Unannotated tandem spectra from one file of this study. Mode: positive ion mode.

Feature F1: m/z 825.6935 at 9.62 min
  91.745=5
  825.694=100

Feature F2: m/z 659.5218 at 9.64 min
  73.281=5
  659.522=100

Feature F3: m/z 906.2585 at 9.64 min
  355.070=41
  429.089=50
  906.259=100

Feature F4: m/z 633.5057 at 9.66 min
  70.390=5
  633.506=100

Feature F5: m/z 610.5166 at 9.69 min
  67.836=5
  610.517=100

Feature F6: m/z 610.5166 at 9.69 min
  355.070=22
  610.517=100

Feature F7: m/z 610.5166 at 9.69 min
  67.836=5
  610.517=100

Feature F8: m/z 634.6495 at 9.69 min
  634.649=100

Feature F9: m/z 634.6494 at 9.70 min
  268.300=92
  616.638=43
  634.644=100

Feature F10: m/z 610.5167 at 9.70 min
  67.836=5
  610.517=100

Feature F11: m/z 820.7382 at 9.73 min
  820.738=100

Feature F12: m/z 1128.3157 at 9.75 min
  149.045=71
  221.085=50
  225.043=68
  239.095=35
  281.051=31
  285.010=32
  299.062=60
  355.070=100
  359.029=26
  429.088=74

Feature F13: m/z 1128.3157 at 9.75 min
  149.045=73
  167.055=28
  221.084=50
  225.043=76
  239.095=37
  281.051=30
  285.010=30
  299.062=68
  355.070=100
  429.088=69

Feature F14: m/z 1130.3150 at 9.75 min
  149.045=89
  167.056=42
  221.084=57
  225.043=89
  239.095=41
  299.062=70
  355.070=100
  356.070=45
  429.089=67
  430.089=36

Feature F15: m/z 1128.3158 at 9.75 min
  149.045=18
  221.085=25
  225.043=17
  239.095=18
  281.051=15
  299.062=27
  355.070=51
  359.028=15
  429.089=43
  1128.317=100

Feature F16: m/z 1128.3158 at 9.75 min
  149.045=17
  221.084=23
  225.043=19
  239.095=19
  281.051=13
  299.062=29
  355.070=50
  359.028=15
  429.089=44
  1128.317=100

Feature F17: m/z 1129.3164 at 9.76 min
  149.045=86
  167.056=37
  221.084=52
  225.043=78
  239.095=43
  285.009=36
  299.062=68
  355.070=100
  356.070=46
  429.088=64

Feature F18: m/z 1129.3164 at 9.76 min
  149.045=83
  167.056=42
  221.085=53
  225.043=91
  239.095=43
  299.062=72
  355.070=100
  356.071=45
  429.089=64
  430.089=38

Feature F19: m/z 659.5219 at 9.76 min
  659.522=100

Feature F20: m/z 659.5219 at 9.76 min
  73.281=5
  659.522=100

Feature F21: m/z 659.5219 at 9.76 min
  73.281=5
  659.522=100

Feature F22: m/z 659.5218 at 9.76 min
  73.281=5
  659.522=100

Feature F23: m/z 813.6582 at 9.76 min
  90.407=5
  813.657=100

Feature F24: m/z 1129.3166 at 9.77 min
  149.045=100
  221.085=51
  225.043=85
  239.095=37
  281.051=35
  285.009=34
  299.062=65
  355.070=83
  356.071=36
  429.089=56

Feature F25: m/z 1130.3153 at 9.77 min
  149.045=100
  167.056=35
  221.085=56
  225.043=80
  239.095=39
  285.008=35
  299.062=64
  355.070=84
  356.071=41
  429.089=55

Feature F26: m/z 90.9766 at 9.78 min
  81.045=100
  82.053=9
  87.092=11
  88.076=37
  90.977=31

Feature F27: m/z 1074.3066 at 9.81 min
  355.070=79
  1074.308=100

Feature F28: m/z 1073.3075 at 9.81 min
  1072.307=93
  1073.308=100

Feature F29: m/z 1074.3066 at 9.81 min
  1072.307=93
  1074.307=100

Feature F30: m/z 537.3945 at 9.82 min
  537.395=100

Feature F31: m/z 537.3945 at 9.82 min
  59.711=5
  537.394=100

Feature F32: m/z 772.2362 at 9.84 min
  772.237=100

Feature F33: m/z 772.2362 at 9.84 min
  772.237=100

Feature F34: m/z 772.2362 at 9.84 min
  772.237=100

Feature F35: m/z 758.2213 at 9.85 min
  149.045=12
  167.056=10
  281.051=13
  299.062=47
  355.070=13
  359.028=16
  415.037=11
  429.088=19
  503.107=25
  758.222=100

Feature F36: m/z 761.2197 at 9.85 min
  758.221=100
  759.222=74
  761.220=27

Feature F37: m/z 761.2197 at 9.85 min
  149.045=8
  299.062=15
  300.062=12
  301.060=14
  431.087=7
  432.087=6
  504.108=6
  505.105=9
  506.107=10
  761.220=100

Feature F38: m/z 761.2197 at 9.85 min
  299.062=16
  761.220=100

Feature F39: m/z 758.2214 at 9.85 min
  149.045=13
  239.095=10
  281.051=13
  299.062=45
  355.070=14
  359.029=15
  415.036=10
  429.089=22
  503.108=29
  758.221=100

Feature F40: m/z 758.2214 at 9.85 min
  149.045=11
  239.095=10
  281.051=12
  299.062=43
  355.070=14
  359.028=17
  415.037=11
  429.088=22
  503.107=27
  758.221=100

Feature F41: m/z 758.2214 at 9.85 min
  149.045=15
  281.051=15
  299.062=49
  355.070=14
  359.029=17
  429.088=21
  503.107=25
  758.221=100

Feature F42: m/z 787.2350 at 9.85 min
  786.626=98
  787.245=100

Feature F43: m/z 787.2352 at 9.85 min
  786.627=100
  787.244=53
  787.636=52

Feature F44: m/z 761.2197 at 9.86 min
  91.057=84
  114.073=59
  149.045=100
  167.056=60
  225.043=66
  299.062=94
  300.062=72
  301.059=72
  431.086=40
  506.104=43

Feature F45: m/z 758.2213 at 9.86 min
  91.057=34
  149.045=52
  167.055=29
  225.043=36
  281.051=36
  299.062=100
  355.069=26
  415.037=26
  429.088=37
  503.107=32

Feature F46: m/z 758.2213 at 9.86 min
  91.057=42
  149.045=56
  167.055=36
  225.043=41
  281.051=34
  299.062=100
  359.028=30
  415.036=29
  429.089=43
  503.107=37

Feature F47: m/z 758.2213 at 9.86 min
  91.057=59
  114.073=40
  149.045=55
  167.056=40
  225.043=44
  281.051=33
  299.062=100
  359.028=30
  429.089=38
  503.107=35

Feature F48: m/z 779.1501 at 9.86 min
  779.150=100

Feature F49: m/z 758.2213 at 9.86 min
  149.045=14
  239.095=10
  281.051=14
  299.062=47
  355.070=14
  359.029=17
  415.037=10
  429.089=22
  503.108=30
  758.221=100

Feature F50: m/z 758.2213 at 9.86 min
  149.045=14
  239.095=13
  281.052=11
  299.062=46
  355.071=13
  359.029=17
  415.036=12
  429.089=18
  503.107=24
  758.222=100

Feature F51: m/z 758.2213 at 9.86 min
  149.045=14
  225.043=10
  281.051=14
  299.062=43
  355.070=13
  359.028=14
  415.037=10
  429.089=17
  503.107=22
  758.221=100

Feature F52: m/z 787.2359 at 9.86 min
  787.244=100

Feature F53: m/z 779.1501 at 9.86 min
  86.573=5
  779.151=100

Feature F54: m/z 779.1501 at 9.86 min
  779.151=100

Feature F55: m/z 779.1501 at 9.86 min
  779.150=100

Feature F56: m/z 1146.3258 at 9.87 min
  149.045=36
  225.043=49
  268.978=25
  281.051=25
  285.010=57
  299.062=46
  355.070=100
  359.029=28
  371.101=43
  429.088=55

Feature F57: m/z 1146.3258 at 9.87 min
  149.045=36
  225.043=53
  268.978=27
  281.051=24
  285.010=55
  299.062=47
  355.070=100
  359.029=25
  371.101=42
  429.088=50

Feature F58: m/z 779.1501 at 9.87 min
  86.573=5
  779.150=100

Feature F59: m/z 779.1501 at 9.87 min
  779.151=100

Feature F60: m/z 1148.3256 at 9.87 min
  149.045=40
  225.043=61
  281.051=29
  285.009=61
  299.062=49
  355.070=100
  356.071=46
  357.068=37
  371.101=42
  429.088=43

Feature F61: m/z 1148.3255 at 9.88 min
  285.010=39
  299.061=42
  355.070=86
  356.071=39
  371.101=70
  372.102=36
  429.089=46
  445.120=33
  1113.288=35
  1148.326=100

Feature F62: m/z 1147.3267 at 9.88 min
  285.010=40
  299.062=44
  355.070=100
  356.071=45
  359.028=35
  371.101=72
  429.089=52
  430.089=31
  445.120=35
  1147.329=78

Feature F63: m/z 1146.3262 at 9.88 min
  281.051=20
  285.010=36
  299.062=38
  355.070=100
  359.028=32
  371.101=73
  429.089=58
  445.120=42
  1111.291=16
  1146.327=44

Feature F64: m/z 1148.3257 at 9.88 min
  285.010=41
  299.062=40
  355.070=100
  356.071=45
  357.068=36
  371.101=71
  372.102=34
  429.089=52
  445.120=34
  1148.326=80

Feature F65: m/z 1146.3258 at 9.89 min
  281.051=21
  285.010=33
  299.062=38
  355.070=100
  359.028=30
  371.101=71
  429.089=61
  445.120=39
  1111.289=17
  1146.327=44

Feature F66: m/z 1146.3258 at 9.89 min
  281.051=20
  285.010=38
  299.062=43
  355.070=100
  359.028=31
  371.101=78
  429.088=62
  445.120=43
  1111.289=21
  1146.332=69

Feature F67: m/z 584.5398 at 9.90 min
  584.540=100

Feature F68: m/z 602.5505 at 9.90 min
  602.550=100

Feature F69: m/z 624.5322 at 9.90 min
  69.393=5
  624.532=100

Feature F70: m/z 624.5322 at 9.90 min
  69.393=5
  624.532=100

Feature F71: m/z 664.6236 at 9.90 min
  664.624=100

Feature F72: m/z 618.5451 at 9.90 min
  618.545=100

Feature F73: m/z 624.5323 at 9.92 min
  69.393=5
  624.533=100

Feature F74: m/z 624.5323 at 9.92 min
  69.393=5
  624.533=100

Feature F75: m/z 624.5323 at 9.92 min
  69.393=5
  624.532=100

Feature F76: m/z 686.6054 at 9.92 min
  686.605=100

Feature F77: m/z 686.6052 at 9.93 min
  76.290=5
  686.606=100

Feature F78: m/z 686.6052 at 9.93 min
  76.290=5
  640.527=2
  686.607=100

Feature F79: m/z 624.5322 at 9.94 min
  69.393=5
  624.532=100

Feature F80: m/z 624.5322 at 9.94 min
  69.393=5
  624.533=100

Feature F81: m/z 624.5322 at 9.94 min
  69.393=5
  624.533=100

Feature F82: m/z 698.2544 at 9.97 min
  698.254=100

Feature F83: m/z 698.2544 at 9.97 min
  221.085=70
  225.043=60
  239.095=100
  295.103=77
  369.122=77
  698.255=84

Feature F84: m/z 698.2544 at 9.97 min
  239.095=100
  295.103=80
  369.122=82
  698.255=92

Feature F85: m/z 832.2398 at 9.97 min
  832.240=100

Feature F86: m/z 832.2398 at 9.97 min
  149.045=10
  221.085=13
  239.095=16
  285.010=12
  299.062=31
  355.070=65
  359.028=10
  429.088=10
  503.108=10
  832.240=100

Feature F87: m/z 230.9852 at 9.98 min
  162.998=100

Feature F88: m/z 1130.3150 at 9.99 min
  149.045=13
  221.084=15
  225.043=11
  239.095=12
  299.062=18
  355.070=27
  356.071=11
  429.089=21
  430.089=11
  1130.315=100

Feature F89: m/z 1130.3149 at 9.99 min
  149.045=91
  167.055=39
  221.084=56
  225.043=85
  239.095=46
  299.062=70
  355.070=100
  356.070=43
  429.089=60
  430.089=38

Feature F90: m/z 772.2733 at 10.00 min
  221.085=92
  225.043=58
  239.095=100
  295.103=78
  299.062=53
  369.122=71

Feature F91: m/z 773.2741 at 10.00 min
  772.273=100
  773.274=70

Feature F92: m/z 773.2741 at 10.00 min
  149.045=51
  221.085=96
  225.043=64
  239.095=100
  295.103=64

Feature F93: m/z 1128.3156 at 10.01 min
  149.045=93
  221.085=50
  225.043=82
  239.095=36
  281.051=35
  283.031=28
  285.010=41
  299.062=73
  355.070=100
  429.089=71

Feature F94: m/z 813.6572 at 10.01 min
  813.657=100

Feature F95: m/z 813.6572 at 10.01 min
  90.407=5
  319.224=4
  813.658=100

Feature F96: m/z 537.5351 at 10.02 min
  537.535=100

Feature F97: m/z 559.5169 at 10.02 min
  559.517=100

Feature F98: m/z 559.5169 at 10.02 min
  62.169=5
  559.518=100

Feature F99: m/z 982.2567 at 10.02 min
  982.257=100

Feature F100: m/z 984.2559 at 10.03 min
  982.257=100
  984.256=89
